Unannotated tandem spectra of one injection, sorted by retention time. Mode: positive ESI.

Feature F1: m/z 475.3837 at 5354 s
strong (>30%): 457.4778 303.2493 289.2789 317.3648 141.1550 335.2764 419.2701 458.3994
medium (5-30%): 307.3098 440.3336 155.1337 259.1004 167.0782 197.0969 239.1510 321.2403 455.1511 445.3702

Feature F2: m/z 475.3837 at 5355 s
strong (>30%): 457.4106 141.0988 303.1814 289.2034 321.2103 307.2050 148.9457 317.1421 335.3137 415.1942
medium (5-30%): 99.1283 401.3664 419.2874 169.1918 458.4796 439.4839 433.2327 155.1832

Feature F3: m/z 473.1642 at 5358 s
strong (>30%): 195.0380 237.0860
medium (5-30%): 116.9692
weak (<5%): 429.3169 383.9456 132.0206 417.2134 163.1814 421.3772 134.9769 272.2534 101.8945

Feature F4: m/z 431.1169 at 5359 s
strong (>30%): 98.9853 413.0811
medium (5-30%): 208.9552 210.9522 316.9290 361.0295 311.2985
weak (<5%): 195.0387 312.2979 116.9692 112.8957 216.9825 102.0011 230.7421

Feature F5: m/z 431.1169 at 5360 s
strong (>30%): 320.8950 237.0124 413.0894 318.8705
medium (5-30%): 375.2277 342.9808 414.0808 371.2185 208.8958 311.3049 210.9946 307.3022
weak (<5%): 179.1321 356.8913 396.4444 99.0575 237.8081 293.0410

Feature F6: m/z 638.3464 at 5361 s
strong (>30%): 582.2519
medium (5-30%): 526.1886 581.2473 393.0910 525.1818 394.0941
weak (<5%): 311.2978 337.0286 283.2657 470.1234 450.0743 189.1601 591.6191 172.8528 602.2264 187.0300 247.7387 111.1186

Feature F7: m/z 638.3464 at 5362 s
strong (>30%): 582.2813
medium (5-30%): 621.3768 581.2919 583.3619 620.6281
weak (<5%): 311.2707 619.8055 283.2814 526.1658 493.2653 603.5346 354.3160

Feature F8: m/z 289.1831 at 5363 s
strong (>30%): 174.9164 172.9735
medium (5-30%): 116.9101 106.0874 144.9420 98.9855 121.0292 125.0010 162.9743 132.9055 270.2809 160.9770 217.8065 217.0535 264.8297
weak (<5%): 179.0758 235.2589 133.0660

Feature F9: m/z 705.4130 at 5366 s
strong (>30%): 469.3775 259.0658
medium (5-30%): 687.4963
weak (<5%): 669.8335 579.4883 688.6655 627.5254 629.4626 491.0164 423.7513 609.3809 411.4086 537.7342 470.5095 647.6284 617.4526 413.9700 597.2896

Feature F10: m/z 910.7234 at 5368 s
strong (>30%): 893.9585 637.7881 608.7455 892.8320 852.6960 713.4478 650.2494 739.4763 350.9723 636.3805
medium (5-30%): 438.4054 710.8252 413.2656 758.6326 262.2434 825.8705 780.4304 830.8447

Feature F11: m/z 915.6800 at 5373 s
strong (>30%): 898.0006 575.0074 778.2184 589.3225 898.7272 785.7303 692.6973 519.4961 873.0459 679.2532 813.9338 855.6896
medium (5-30%): 513.2924 614.6451 307.1757 336.1920 796.6897 660.1572

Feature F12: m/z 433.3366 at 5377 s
strong (>30%): 289.1278 275.0663 127.0646 141.1594 85.0906
medium (5-30%): 293.1451 149.0227 307.2664 415.3524 99.0843 321.0299 323.0149 416.2860 377.2264
weak (<5%): 397.7204 318.9823 273.7183 374.2668

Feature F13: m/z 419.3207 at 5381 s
strong (>30%): 275.0903 127.0941 293.1375 401.2878
medium (5-30%): 85.1189 148.9414 289.2365 261.0797 402.3301 141.1147 359.1982 167.0616 252.2322 265.0970
weak (<5%): 375.2422 361.2453 195.0726 383.3010

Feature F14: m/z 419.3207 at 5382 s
strong (>30%): 275.1068 127.0324 293.1085 148.9604
medium (5-30%): 401.4319 402.3600 141.1079 261.1652 289.1282 113.1313 363.1864 307.2142 195.1017 383.0795 331.0938 151.1827
weak (<5%): 265.0827 279.1980

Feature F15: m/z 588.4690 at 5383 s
strong (>30%): 570.5663 571.5939 142.1152
medium (5-30%): 528.1711 492.4834 553.4947 530.7322 547.3532 251.1079 523.2748 315.0182 411.9757 572.3604 512.4329 309.1499 535.2936 399.4203 448.2990

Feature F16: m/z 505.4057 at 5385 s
strong (>30%): 488.3498 487.4682
medium (5-30%): 497.0209 445.2005 235.1281 446.1817 478.3906 463.3870 455.8080 281.2160 477.5724 395.4747 470.5238
weak (<5%): 297.1224 227.2759 283.1310 253.2650 432.4813

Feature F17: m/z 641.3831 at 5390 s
strong (>30%): 195.0807 623.4785 624.5126 583.5242
medium (5-30%): 616.0579 581.5113 358.9154 622.7765 611.0917 541.4965 521.4960 412.3244 568.4892 543.5735 368.4397 587.5103 553.6387 605.6689

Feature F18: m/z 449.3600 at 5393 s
strong (>30%): 290.2188 291.2029 141.1224 142.1138 308.2482 309.2769 289.2269 431.3535
medium (5-30%): 99.1093 100.1349 389.2839 413.3337 150.0461 307.3360 405.3188
weak (<5%): 432.4492 149.1234 269.3059

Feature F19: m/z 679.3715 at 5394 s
strong (>30%): 662.6164 661.7075
medium (5-30%): 619.4752 591.6041 623.9131 545.4581 608.7913 546.5936 600.5998 565.4039 548.6045 532.3570 195.0782 547.4771 651.6147 473.4173 541.3207 409.4414

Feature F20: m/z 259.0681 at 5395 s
strong (>30%): 217.0533 241.1080 227.2587 185.1876 242.0731
medium (5-30%): 175.1205 203.0695 200.9419 153.0334 215.1946 231.0448 173.0866 108.9854 147.0846 161.0495 223.2073 151.0959 202.1743

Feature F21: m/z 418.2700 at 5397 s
strong (>30%): 400.3211 401.3779 237.0745 362.1627
medium (5-30%): 376.3371 251.1526 377.1157 358.4167 330.2304 173.1038 303.2387 388.1904 383.3808 409.2185 361.2429 390.2686 182.1869 346.3048

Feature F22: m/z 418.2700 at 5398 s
strong (>30%): 401.3729 400.3742 251.1667 166.0415
medium (5-30%): 182.1317 304.2796 382.9964 263.3087 361.1580 388.1222 344.1803 237.2270 165.1241 360.2876 224.1029 375.0926 271.3404 358.3448

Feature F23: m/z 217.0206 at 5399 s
strong (>30%): 199.2259 147.1411 157.1837 155.1418 173.1056 129.0451 158.0475 185.2396
medium (5-30%): 189.2007 143.1228 175.2030 173.7852 122.0193 105.1371 145.0627 133.0946 200.1704
weak (<5%): 96.1318

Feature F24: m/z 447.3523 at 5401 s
strong (>30%): 289.0673 141.0966 307.1618
medium (5-30%): 85.0900 99.0817 149.0116
weak (<5%): 83.0668 429.2965 167.1368 287.7651 141.9529

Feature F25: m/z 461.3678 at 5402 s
strong (>30%): 289.0677 303.0753 141.0688 155.1101 307.2023 99.0978 321.1773 85.1192
medium (5-30%): 443.3506 148.9764 83.0807
weak (<5%): 401.2559 425.4349 444.3400 287.1716 303.7172 255.2215 313.2806

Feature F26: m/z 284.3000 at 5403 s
strong (>30%): 267.2617 249.2247 266.3318
medium (5-30%): 248.2097 158.1635 256.3113 200.1370
weak (<5%): 170.1053 247.2454 179.2268 224.1609 214.1912 152.1820 151.1342 88.0833 125.0817 197.1488 142.1612

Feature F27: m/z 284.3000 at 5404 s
strong (>30%): 267.2977 249.2595 266.2318
medium (5-30%): 256.2148 247.2528 172.1565
weak (<5%): 186.1433 228.2277 102.1405 170.1753 139.1494 157.1030 224.1119 165.2119 178.2296 115.1089 184.1844 196.2300

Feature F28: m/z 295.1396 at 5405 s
strong (>30%): 277.1253
medium (5-30%): 253.1048 278.1742 237.0744 235.1281 239.2563 259.0596 263.2287 207.0862 171.1065 219.1987 221.2425 109.1124 238.2959
weak (<5%): 159.0202 265.1011 197.1962 217.1269

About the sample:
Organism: Mus musculus
Instrument: LTQ Orbitrap Velos
Preparation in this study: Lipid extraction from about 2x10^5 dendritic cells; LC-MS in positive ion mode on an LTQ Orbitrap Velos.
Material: dendritic cells
Time: 24 h
Treatment: mock inoculum
Method: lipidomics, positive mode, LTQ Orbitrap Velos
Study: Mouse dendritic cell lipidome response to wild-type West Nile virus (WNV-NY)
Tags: omics, proteomics, West Nile virus
Accession: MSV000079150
